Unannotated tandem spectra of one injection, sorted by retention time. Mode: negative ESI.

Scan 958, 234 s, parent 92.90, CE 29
92.79  1.00
91.72  0.09

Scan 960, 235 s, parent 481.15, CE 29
450.20  0.11
449.17  1.00
308.25  0.06
307.04  0.32
275.06  0.17
231.04  0.04
177.94  0.04
172.94  0.70

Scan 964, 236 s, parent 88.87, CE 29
88.86  1.00
88.05  0.18

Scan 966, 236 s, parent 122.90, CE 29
122.74  1.00
107.89  0.01
105.85  0.01
103.81  0.05
93.88  0.01
92.99  0.03
90.79  0.02
77.77  0.03
60.94  0.01
58.66  0.03

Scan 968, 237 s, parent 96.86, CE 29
96.68  1.00
52.71  0.03

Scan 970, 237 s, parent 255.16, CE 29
255.35  1.00
248.01  0.05
246.02  0.03
241.02  0.06
240.14  0.11
239.09  0.12
238.06  0.16
237.13  0.63
236.14  0.06
230.09  0.05
229.09  0.07
227.10  0.05
226.11  0.08
225.11  0.04
223.84  0.08
223.09  0.06
222.06  0.03
212.16  0.37
211.13  0.49
210.03  0.10
208.02  0.03
195.24  0.07
194.22  0.07
192.71  0.04
165.89  0.03
164.90  0.04
154.81  0.05
153.90  0.05
107.68  0.03
82.77  0.03

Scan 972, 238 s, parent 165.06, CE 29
164.94  0.36
150.01  0.11
148.82  1.00
148.05  0.13
146.97  0.49
136.87  0.34
135.97  0.19
135.18  0.05
134.02  0.13
132.96  0.28
131.88  0.06
120.76  0.28
119.96  0.06
118.76  0.05
102.99  0.05
101.82  0.10
100.72  0.18
99.81  0.06
92.96  0.16
92.22  0.08
86.83  0.07
74.82  0.12
73.79  0.08
60.74  0.04
59.80  0.05

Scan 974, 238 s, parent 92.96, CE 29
92.71  1.00
91.83  0.11

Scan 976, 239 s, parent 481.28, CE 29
450.05  0.14
449.18  1.00
172.97  0.04

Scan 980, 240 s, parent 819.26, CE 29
787.41  0.26
775.51  0.13
697.59  0.05
696.39  0.06
517.21  1.00
337.23  0.04
301.12  0.10
257.05  0.04

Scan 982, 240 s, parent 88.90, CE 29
88.76  1.00
87.90  0.12

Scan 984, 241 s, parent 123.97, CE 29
123.81  0.93
105.93  0.04
104.75  0.16
96.82  0.05
93.02  0.05
90.82  0.08
79.54  0.96
61.59  1.00
59.74  0.04

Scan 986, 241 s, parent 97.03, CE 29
96.78  1.00
52.74  0.03

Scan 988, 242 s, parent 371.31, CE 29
209.13  0.21
160.90  1.00
158.82  0.11
142.82  0.04
112.91  0.09

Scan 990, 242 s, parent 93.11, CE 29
92.80  1.00
89.92  0.01

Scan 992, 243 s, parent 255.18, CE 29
255.21  1.00
244.87  0.04
242.30  0.04
240.76  0.31
238.14  0.21
237.06  0.86
235.91  0.68
231.87  0.07
229.11  0.12
227.10  0.19
225.05  0.28
224.21  0.12
223.03  0.10
222.31  0.08
218.88  0.05
211.76  0.15
211.01  0.41
210.15  0.22
209.15  0.09
196.97  0.12
195.28  0.13
194.33  0.09
193.04  0.07
176.99  0.04
171.18  0.06
149.98  0.05
141.32  0.05
124.83  0.17
122.90  0.04
96.69  0.14
88.86  0.15

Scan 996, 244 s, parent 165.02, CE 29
164.91  0.37
149.97  0.12
148.80  0.85
148.02  0.16
146.95  1.00
145.85  0.06
136.92  0.91
136.04  0.24
134.91  0.07
133.95  0.26
133.03  0.66
131.99  0.13
121.81  0.09
120.79  0.51
119.96  0.21
118.96  0.06
117.87  0.07
105.84  0.04
104.85  0.05
102.87  0.09
101.94  0.17
100.77  0.34
99.77  0.11
93.01  0.20
92.32  0.14
90.90  0.11
88.74  0.07
86.78  0.17
84.85  0.08
83.77  0.11
75.63  0.05
74.84  0.21
73.92  0.20
72.97  0.05
60.80  0.07
60.01  0.06

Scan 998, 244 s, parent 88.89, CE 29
88.72  1.00
74.87  0.01

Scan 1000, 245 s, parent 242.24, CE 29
226.11  0.12
225.11  1.00
182.19  0.08
181.09  0.61

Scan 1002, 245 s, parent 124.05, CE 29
123.78  1.00
104.75  0.23
103.83  0.04
96.75  0.06
92.85  0.05
91.83  0.04
90.86  0.08
79.47  0.73
61.71  0.90
61.08  0.04

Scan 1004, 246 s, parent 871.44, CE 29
857.48  0.42
855.71  0.47
854.70  0.23
853.72  1.00
850.82  0.07
842.65  0.06
840.46  0.89
839.58  0.94
828.67  0.22
827.74  0.26
826.62  0.07
809.81  0.14
809.07  0.20
807.86  0.25
805.52  0.22
803.72  0.08
792.78  0.09
782.40  0.14
775.52  0.57
757.40  0.20
754.42  0.48
749.95  0.18
724.50  0.28
723.29  0.21
710.04  0.12
704.40  0.23
700.21  0.28
698.81  0.27
675.07  0.11
614.65  0.18
573.23  0.22
567.68  0.09
529.29  0.20
501.44  0.07
482.56  0.26
390.67  0.07

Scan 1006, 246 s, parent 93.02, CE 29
92.82  1.00
72.90  0.01
61.96  0.01

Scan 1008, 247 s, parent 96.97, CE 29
96.65  1.00
52.78  0.03

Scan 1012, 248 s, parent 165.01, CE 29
164.91  0.39
149.90  0.06
148.89  0.78
147.93  0.13
147.01  1.00
145.99  0.05
142.80  0.10
136.82  0.81
135.77  0.23
134.80  0.09
133.93  0.06
132.97  0.54
131.88  0.23
120.84  0.58
119.78  0.08
117.86  0.11
105.80  0.04
102.87  0.12
101.93  0.20
100.77  0.19
99.84  0.09
92.92  0.28
90.90  0.09
86.89  0.15
84.98  0.05
83.93  0.06
75.91  0.05
74.83  0.17
73.85  0.21
72.90  0.05
60.76  0.13
59.86  0.08

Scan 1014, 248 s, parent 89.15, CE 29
88.81  1.00
75.91  0.01
74.94  0.01

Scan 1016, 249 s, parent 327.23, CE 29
309.30  0.20
292.17  0.05
291.18  0.30
247.27  0.04
238.93  0.11
229.15  0.22
221.17  0.06
211.13  0.10
201.01  0.19
172.06  0.07
170.99  1.00

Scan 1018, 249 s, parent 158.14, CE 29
158.04  1.00
156.95  0.05

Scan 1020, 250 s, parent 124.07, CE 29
123.88  1.00
104.83  0.05
96.90  0.03
90.72  0.08
82.87  0.01
80.93  0.02
79.67  0.27
61.80  0.20
59.87  0.05

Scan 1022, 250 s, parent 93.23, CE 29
60.89  1.00

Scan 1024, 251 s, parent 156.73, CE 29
157.11  1.00
156.09  0.12

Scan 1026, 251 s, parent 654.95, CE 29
327.23  1.00

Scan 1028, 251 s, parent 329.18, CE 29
311.13  0.06
310.19  0.33
293.22  0.12
292.20  0.93
291.31  0.04
274.09  0.08
248.26  0.10
240.19  0.21
239.08  0.09
231.09  0.15
230.06  1.00
229.25  0.70
222.11  0.18
221.14  0.09
212.94  0.05
212.06  0.51
211.07  0.27
210.09  0.18
209.16  0.11
194.06  0.04
184.14  0.04
172.00  0.21
170.91  0.19

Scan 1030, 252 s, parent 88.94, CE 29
88.69  1.00
87.72  0.10

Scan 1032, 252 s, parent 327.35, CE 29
310.24  0.09
309.20  0.50
307.21  0.06
292.34  0.20
291.23  1.00
273.13  0.08
247.16  0.09
240.08  0.04
239.03  0.23
230.15  0.13
229.11  0.98
227.16  0.05
221.12  0.17
212.17  0.05
211.05  0.48
209.07  0.18
201.13  0.13
193.04  0.05
185.13  0.05
172.04  0.09
171.05  0.98
165.14  0.04
154.91  0.09

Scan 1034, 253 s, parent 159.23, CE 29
159.10  1.00
114.89  0.06

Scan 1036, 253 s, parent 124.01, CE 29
123.86  1.00
104.91  0.11
103.86  0.09
90.76  0.09
79.69  0.75
61.67  0.89
59.90  0.05

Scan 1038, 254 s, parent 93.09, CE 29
92.70  1.00
60.90  0.01

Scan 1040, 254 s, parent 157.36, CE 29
157.36  1.00
140.08  0.01
139.07  0.01
138.09  0.01
129.03  0.01
128.05  0.01
114.93  0.01
109.10  0.01
94.95  0.01
94.06  0.01

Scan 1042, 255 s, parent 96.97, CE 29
96.85  1.00
52.69  0.03

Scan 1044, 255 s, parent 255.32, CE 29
255.32  1.00
247.86  0.05
241.89  0.08
240.90  0.17
238.21  0.15
237.20  0.19
236.01  0.24
227.99  0.09
225.95  0.06
224.97  0.12
223.00  0.04
212.99  0.04
212.16  0.07
211.03  0.72
210.18  0.16
195.21  0.06
193.20  0.05
192.25  0.06
178.43  0.04
171.06  0.04
151.06  0.03
150.09  0.04

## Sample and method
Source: Nicotiana tabacum
Preparation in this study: Lyophilized leaf (6 mg) extracted in methanol with recovery standards on a MicroLab STAR system; split for LC and GC. LC-MS on Thermo LTQ in positive and negative ion modes.
Method: LC-MS negative ion mode, Thermo LTQ
Strain: White Burley
Material: leaf
Data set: M-CMV infected Nicotiana tabacum
